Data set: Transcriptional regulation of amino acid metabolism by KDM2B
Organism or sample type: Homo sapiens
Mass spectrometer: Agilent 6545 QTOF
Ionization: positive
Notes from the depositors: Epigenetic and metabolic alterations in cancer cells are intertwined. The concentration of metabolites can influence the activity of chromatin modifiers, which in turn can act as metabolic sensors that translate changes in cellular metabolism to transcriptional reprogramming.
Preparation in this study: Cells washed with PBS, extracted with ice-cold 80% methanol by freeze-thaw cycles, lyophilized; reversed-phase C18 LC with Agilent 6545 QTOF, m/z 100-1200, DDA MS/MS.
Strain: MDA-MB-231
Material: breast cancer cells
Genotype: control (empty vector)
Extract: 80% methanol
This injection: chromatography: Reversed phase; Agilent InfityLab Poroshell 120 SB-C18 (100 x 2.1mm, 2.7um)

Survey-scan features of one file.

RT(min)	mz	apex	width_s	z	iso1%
2.17	301.052	2.8e5	6	-	-
2.18	318.165	2.0e5	5	1	24
2.18	213.123	2.0e5	12	-	-
2.19	295.095	3.0e5	6	1	14
2.20	181.987	1.1e6	17	-	-
2.20	220.081	5.8e5	4	-	-
2.20	191.971	4.1e5	121	-	-
2.20	277.084	4.1e5	4	-	-
2.20	241.154	3.0e5	32	-	-
2.20	89.071	2.6e5	6	-	-
2.20	205.118	2.3e5	4	-	-
2.21	183.112	8.5e5	3	-	-
2.21	350.155	2.7e5	4	1	20
2.22	303.184	9.4e5	8	-	-
2.22	327.079	6.0e5	4	1	12
2.22	194.117	3.9e5	45	-	-
2.22	208.063	3.0e5	7	-	-
2.22	143.106	2.2e5	28	-	-
2.24	185.164	9.5e5	5	1	12
2.24	145.097	4.3e5	4	-	-
2.24	407.110	4.2e5	4	-	-
2.24	439.047	2.0e5	3	-	-
2.25	503.150	4.3e5	4	1	20
2.25	132.102	2.4e5	13	-	-
2.26	486.171	9.3e5	4	-	-
2.26	151.075	2.4e5	89	-	-
2.26	222.079	2.0e5	4	-	-
2.26	221.091	2.0e5	3	-	-
2.26	415.139	1.7e5	4	-	-
2.26	586.153	1.7e5	8	1	36
2.27	320.090	1.5e6	4	1	12
2.27	269.160	3.6e5	4	-	-
2.27	227.138	3.3e5	6	-	-
2.27	271.976	2.5e5	7	-	-
2.28	133.079	9.8e5	41	-	-
2.28	121.065	8.1e5	3	-	-
2.28	313.024	5.8e5	6	1	10
2.28	220.036	4.9e5	4	-	-
2.28	266.033	4.8e5	6	1	13
2.28	366.131	4.6e5	5	1	14
2.28	463.079	4.3e5	5	1	24
2.28	462.071	4.1e5	4	-	-
2.28	417.073	3.4e5	4	1	23
2.28	327.002	3.0e5	3	-	-
2.28	598.146	2.5e5	3	1	50
2.28	453.049	2.5e5	5	-	-
2.28	109.065	2.4e5	4	-	-
2.28	226.045	2.3e5	6	-	-
2.28	371.144	1.7e5	6	-	-
2.29	477.146	5.5e5	4	1	26
2.29	107.049	3.0e5	5	-	-
2.29	318.054	2.6e5	4	-	-
2.31	247.128	3.8e5	6	-	-
2.31	262.037	2.9e5	7	-	-
2.31	174.127	2.7e5	12	-	-
2.31	189.123	2.7e5	5	-	-
2.31	169.122	2.2e5	109	-	-
2.32	313.138	6.4e5	4	-	-
2.32	352.116	6.3e5	5	1	18
2.32	775.210	3.8e5	5	1	31
2.33	360.082	3.3e5	7	-	-
2.33	389.107	2.0e5	5	2	37
2.34	177.123	9.4e5	6	-	-
2.34	154.047	7.5e5	6	-	-
2.34	114.055	6.0e5	5	-	-
2.34	405.143	2.9e5	4	-	-
2.35	86.060	3.6e5	19	-	-
2.35	259.092	2.2e5	4	-	-
2.35	246.144	1.7e5	4	-	-
2.36	190.999	3.6e5	6	-	-
2.36	191.146	2.2e5	38	-	-
2.41	90.948	4.4e5	103	-	-
2.41	362.100	4.1e5	5	1	14
2.42	162.968	3.5e5	83	-	-
2.42	437.133	2.1e5	7	-	-
2.43	233.112	2.6e5	4	-	-
2.43	108.958	1.9e5	98	-	-
2.45	120.981	4.3e5	79	-	-
2.45	145.049	4.3e5	14	-	-
2.47	136.953	8.7e5	68	-	-
2.47	157.097	8.3e5	8	-	-
2.47	219.133	4.9e5	5	-	-
2.47	156.065	3.0e5	3	-	-
2.48	125.071	7.1e5	8	-	-
2.48	173.028	3.6e5	25	-	-
2.49	123.055	1.4e6	24	-	-
2.49	149.961	8.1e5	94	-	-
2.49	247.128	7.3e5	4	1	10
2.49	323.090	5.8e5	6	1	11
2.49	180.101	5.4e5	5	-	-
2.49	167.971	4.7e5	95	-	-
2.49	177.042	4.4e5	9	-	-
2.49	394.091	2.2e5	4	1	11
2.50	176.037	9.5e5	6	-	-
2.50	260.160	3.9e5	4	-	-
2.50	237.086	1.9e5	4	-	-
2.53	311.123	4.8e5	4	1	16
2.53	242.063	1.7e5	6	-	-
2.54	351.175	5.1e5	4	-	-
2.54	238.107	2.6e5	6	-	-
2.55	362.112	4.1e5	6	-	-
2.55	277.024	3.5e5	8	-	-
2.55	353.092	2.9e5	5	-	-
2.55	447.201	2.7e5	6	-	-
2.55	578.295	2.6e5	4	-	-
2.55	483.178	1.9e5	5	-	-
2.55	361.106	1.8e5	6	-	-
2.56	314.091	2.7e5	6	-	-
2.57	115.075	4.9e5	8	-	-
2.57	136.061	4.0e5	113	-	-
2.57	448.209	3.9e5	4	-	-
2.57	285.177	3.5e5	5	-	-
2.58	192.086	6.3e5	6	-	-
2.58	363.121	6.2e5	6	1	19
2.58	317.115	3.2e5	5	-	-
2.58	216.054	2.5e5	7	-	-
2.58	341.138	2.5e5	4	-	-
2.58	323.180	2.0e5	3	-	-
2.60	487.116	2.5e5	6	-	-
2.60	177.159	2.0e5	8	-	-
2.60	254.102	1.8e5	6	-	-
2.62	508.170	2.9e5	6	1	27
2.64	202.070	4.4e5	6	1	11
2.64	172.976	3.7e5	19	-	-
2.65	233.149	1.0e6	6	1	12
2.65	159.969	6.5e5	119	-	-
2.67	102.970	4.7e5	131	-	-
2.67	149.096	2.7e5	64	-	-
2.67	247.128	1.8e5	5	-	-
2.68	177.956	6.1e5	94	-	-
2.68	291.117	2.5e5	6	-	-
2.68	161.981	2.4e5	5	-	-
2.71	435.207	2.7e5	4	-	-
2.72	759.217	5.7e5	3	1	37
2.72	434.031	2.5e5	5	-	-
2.72	480.036	2.4e5	6	-	-
2.72	364.116	2.3e5	6	-	-
2.73	565.124	4.4e5	5	1	36
2.73	362.112	4.3e5	5	-	-
2.73	277.024	3.7e5	8	-	-
2.73	564.117	2.9e5	3	-	-
2.73	267.100	2.7e5	4	-	-
2.73	230.031	1.8e5	6	-	-
2.73	418.067	1.7e5	6	-	-
2.75	363.121	8.5e5	6	-	-
2.75	319.113	4.9e5	6	-	-
2.75	448.209	3.4e5	4	-	-
2.75	292.102	3.2e5	6	-	-
2.75	317.115	2.8e5	5	-	-
2.75	177.159	1.9e5	8	-	-
2.75	129.091	1.8e5	100	-	-
2.76	254.101	5.6e5	5	-	-
2.76	447.201	3.1e5	5	-	-
2.76	353.092	1.8e5	6	-	-
2.76	578.295	1.8e5	5	-	-
2.77	161.969	2.3e5	7	-	-
2.77	216.054	2.2e5	7	-	-
2.78	107.052	3.6e5	6	-	-
2.79	223.979	3.6e5	7	-	-
2.79	481.105	3.0e5	4	1	18
2.79	343.093	2.5e5	5	2	35
2.82	362.085	3.9e5	3	-	-
2.84	288.064	2.5e5	4	-	-
2.84	157.097	1.8e5	8	-	-
2.86	146.081	1.3e6	5	-	-
2.86	152.056	1.2e6	4	-	-
2.86	191.139	3.9e5	3	-	-
2.87	235.169	2.6e5	100	-	-
2.89	666.130	1.5e6	4	1	26
2.89	333.569	6.6e5	5	2	23
2.89	186.076	3.0e5	6	-	-
2.89	204.122	2.4e5	7	-	-
2.89	95.086	2.2e5	92	-	-
2.90	291.069	1.3e6	5	1	9
2.90	537.167	1.0e6	3	1	20
2.90	369.012	4.5e5	5	1	16
2.90	559.151	2.8e5	3	1	27
2.90	307.043	2.3e5	5	-	-
2.90	400.030	2.0e5	5	1	36
2.91	508.171	2.1e5	6	-	-
2.91	313.094	1.9e5	6	-	-
2.92	261.144	5.2e5	5	-	-
2.93	131.070	2.0e5	8	-	-
2.94	199.180	1.9e5	6	-	-
2.96	160.075	7.7e5	4	-	-
2.96	177.101	5.5e5	4	-	-
2.96	127.979	1.7e5	8	-	-
2.97	119.085	4.1e5	537	-	-
2.98	335.095	6.5e5	6	2	26
2.98	669.185	3.0e5	6	1	35
2.98	330.059	2.9e5	5	-	-
3.00	203.138	8.3e5	4	-	-
3.00	251.068	3.3e5	5	-	-
3.00	235.634	2.3e5	7	-	-
3.00	509.154	2.0e5	7	1	26
3.01	176.092	2.1e5	14	-	-
3.03	276.144	4.3e5	18	-	-
3.03	337.080	3.7e5	4	1	15
3.04	144.065	5.4e5	6	-	-
3.04	194.117	4.2e5	15	-	-
3.05	221.149	7.0e5	4	-	-
3.06	375.114	2.8e5	4	1	14
3.07	162.058	4.2e5	7	-	-
3.07	542.164	2.8e5	6	1	24
3.11	239.105	1.8e5	6	-	-
3.11	216.029	1.8e5	6	-	-
3.13	199.180	3.1e5	12	-	-
3.16	666.130	3.1e5	5	1	28
3.16	262.164	2.4e5	8	-	-
3.16	204.122	2.2e5	4	-	-
3.17	189.123	2.7e5	5	-	-
3.17	247.128	2.2e5	5	-	-
3.18	187.007	3.9e5	113	-	-
3.18	101.060	3.3e5	402	-	-
3.18	152.070	2.2e5	20	-	-
3.21	188.127	4.7e5	6	-	-
3.21	84.960	2.4e5	129	-	-
3.21	130.963	1.8e5	79	-	-
3.23	204.086	6.5e5	5	-	-
3.26	203.138	1.3e6	4	-	-
3.27	144.065	5.1e5	6	-	-
3.27	193.987	2.4e5	28	-	-
3.27	263.159	1.9e5	4	-	-
3.28	104.964	1.3e6	190	-	-
3.28	178.963	9.8e5	154	-	-
3.28	479.179	8.5e5	4	1	19
3.28	240.093	7.0e5	4	2	16
3.28	86.060	3.5e5	118	-	-
3.28	200.091	3.3e5	5	-	-
3.28	209.981	3.1e5	167	-	-
3.28	218.102	2.4e5	5	-	-
3.28	199.169	1.9e5	44	-	-
3.32	311.126	3.2e5	5	1	10
3.32	499.115	3.2e5	4	1	21
3.32	253.117	2.4e5	4	1	19
3.33	487.629	2.4e5	4	2	45
3.35	151.096	1.3e6	4	-	-
3.35	168.123	7.7e5	4	-	-
3.35	196.154	5.2e5	4	-	-
3.37	204.123	2.5e5	6	-	-
3.37	215.048	2.3e5	4	-	-
3.37	85.065	1.8e5	5	-	-
3.38	189.123	7.9e5	4	-	-
3.38	198.209	5.2e5	65	-	-
3.39	194.117	5.7e5	30	-	-
3.40	104.107	7.0e5	68	-	-
3.40	479.179	6.8e5	5	1	22
3.41	240.093	5.7e5	4	2	15
3.44	310.139	8.6e5	4	1	15
3.44	464.080	6.5e5	4	1	17
3.44	202.070	3.1e5	4	-	-
3.45	188.127	4.4e5	6	-	-
3.46	161.981	3.0e5	22	-	-
3.47	297.108	5.6e5	4	1	19
3.48	253.117	3.2e5	4	-	-
3.51	314.090	2.0e5	5	2	30
3.53	205.015	8.6e5	4	-	-
3.53	127.073	3.7e5	3	-	-
3.53	509.153	3.5e5	4	1	20
3.53	236.033	2.2e5	5	-	-
3.53	310.175	1.9e5	11	-	-
3.53	130.159	1.8e5	3	-	-
3.53	105.091	1.7e5	4	-	-
3.53	220.151	1.7e5	5	-	-
3.54	204.122	6.6e5	6	-	-
3.55	394.126	5.9e5	5	1	15
3.57	217.154	3.7e5	4	-	-
3.58	209.092	1.0e6	5	1	11
3.58	311.123	5.0e5	4	1	20
3.58	318.166	1.9e5	7	1	16
3.62	169.060	3.0e5	3	-	-
3.62	380.111	2.1e5	4	1	22
3.64	215.048	5.4e5	4	-	-
3.65	160.075	7.1e5	4	-	-
3.66	294.144	5.1e5	4	-	-
3.67	372.211	4.8e5	4	2	35
3.67	401.213	2.8e5	4	1	19
3.68	267.096	4.5e5	4	-	-
3.73	194.048	1.1e6	4	-	-
3.73	281.113	9.5e5	4	1	12
3.74	360.139	2.3e5	4	1	21
3.75	166.984	3.6e5	55	-	-
3.77	134.996	7.3e5	72	-	-
3.78	260.160	7.4e5	4	1	13
3.79	380.111	5.4e5	4	1	15
3.80	165.988	2.1e5	49	-	-
3.81	169.122	2.0e5	17	-	-
3.81	145.989	1.9e5	44	-	-
3.82	247.128	1.3e6	4	1	12
3.86	483.120	2.3e5	4	1	14
3.87	371.192	2.0e5	4	1	19
3.89	144.065	1.0e6	5	-	-
3.89	250.093	3.8e5	4	-	-
3.92	149.012	7.4e5	41	-	-
3.92	204.122	6.9e5	6	1	11
3.92	235.111	3.2e5	3	-	-
3.92	464.372	2.3e5	68	-	-
3.93	143.070	2.1e5	10	-	-
3.95	151.075	2.5e5	104	-	-
3.95	265.013	1.7e5	7	-	-
3.96	237.087	7.8e5	4	-	-
3.96	385.083	7.7e5	4	1	22
3.96	430.081	7.2e5	4	-	-
3.96	311.008	4.1e5	5	-	-
3.96	293.116	2.6e5	3	-	-
3.96	148.075	2.2e5	5	-	-
3.96	198.710	1.8e5	59	-	-
3.98	91.055	1.1e6	5	-	-
3.98	94.042	1.0e6	5	-	-
3.98	550.163	8.6e5	4	1	34
3.98	431.089	7.8e5	5	1	20
3.98	549.154	6.5e5	3	-	-
3.98	714.233	6.0e5	3	1	49
3.98	93.070	5.7e5	5	-	-
3.98	109.065	5.6e5	5	-	-
3.98	135.080	5.6e5	3	-	-
3.98	105.070	3.8e5	5	-	-
3.98	264.015	2.4e5	4	-	-
3.98	421.060	2.3e5	5	-	-
3.98	534.190	2.2e5	5	-	-
3.98	585.131	1.9e5	4	-	-
3.98	138.091	1.7e5	5	-	-
3.98	267.267	1.7e5	90	-	-
3.99	250.038	7.1e5	6	1	12
3.99	283.262	2.6e5	286	-	-
3.99	199.180	2.3e5	15	-	-
3.99	283.013	1.7e5	5	-	-
4.00	211.144	4.6e5	5	-	-
4.00	232.180	2.2e5	50	-	-
4.00	270.006	1.8e5	6	-	-
4.01	255.982	2.4e5	7	-	-
4.03	271.074	2.1e5	6	-	-
4.04	211.107	3.8e5	3	-	-
4.06	246.144	2.7e5	5	-	-
4.07	122.096	1.1e6	83	-	-
4.07	104.107	7.9e5	128	-	-
4.08	543.174	1.2e6	6	1	28
4.08	272.091	5.9e5	5	2	26
4.08	122.974	4.5e5	7	-	-
4.08	206.102	2.6e5	5	-	-
4.08	234.133	2.0e5	11	-	-
4.10	127.039	3.8e5	27	-	-
4.10	319.113	2.2e5	4	1	13
4.11	265.121	4.9e5	4	1	13
4.11	221.092	3.0e5	10	-	-
4.13	232.154	1.1e6	4	1	10
4.13	263.095	1.1e6	4	1	14
4.14	215.048	3.3e5	4	-	-
4.16	102.970	2.4e5	64	-	-
4.18	310.127	2.3e5	7	-	-
4.20	134.996	8.2e5	265	-	-
4.20	332.180	1.8e5	4	1	15
4.21	311.123	2.0e5	4	1	23
4.22	376.567	5.8e5	5	3	55
4.23	295.128	6.8e5	4	1	16
4.23	564.347	3.1e5	5	2	49
4.23	227.102	2.8e5	5	-	-
4.23	251.077	1.8e5	3	-	-
4.24	160.096	3.7e5	4	-	-
4.25	199.169	1.7e5	6	-	-
4.28	281.148	1.0e6	4	1	15
4.29	247.128	1.0e6	4	-	-
4.29	261.144	3.5e5	5	-	-
4.30	439.181	6.3e5	3	1	23
4.31	491.143	5.4e5	5	1	17
4.31	263.069	2.9e5	5	-	-
4.32	179.063	8.7e5	10	-	-
4.32	288.195	3.7e5	321	-	-
4.32	130.159	2.0e5	38	-	-
4.34	117.102	6.9e5	378	-	-
4.35	169.122	2.1e5	64	-	-
4.36	194.117	4.9e5	154	-	-
4.36	345.110	3.5e5	4	1	18
4.36	145.989	2.2e5	23	-	-
4.37	159.112	1.4e6	146	1	10
4.37	89.079	3.3e5	528	-	-
4.38	434.121	1.0e6	5	1	16
4.38	483.120	4.7e5	4	1	17
4.38	136.021	3.4e5	22	-	-
4.39	204.086	2.7e5	6	-	-
4.41	173.028	8.8e5	257	-	-
4.41	260.160	7.5e5	5	-	-
4.41	123.055	4.4e5	256	-	-
4.41	464.764	2.2e5	4	2	50
4.41	130.963	2.0e5	82	-	-
4.42	146.081	2.7e5	4	-	-
4.42	449.223	2.2e5	5	1	29
4.42	153.091	1.8e5	146	-	-
4.43	433.331	1.8e5	95	-	-
4.44	419.315	8.7e5	632	1	32
4.44	143.106	1.8e5	55	-	-
4.44	669.185	1.7e5	5	-	-
4.45	235.169	2.7e5	55	-	-
4.45	199.180	2.7e5	41	-	-
4.45	219.173	1.7e5	26	-	-
4.46	245.117	6.4e5	5	-	-
4.46	307.185	5.3e5	5	1	18
4.46	304.069	3.9e5	5	-	-
4.46	439.227	3.8e5	3	-	-
4.46	305.055	3.5e5	4	-	-
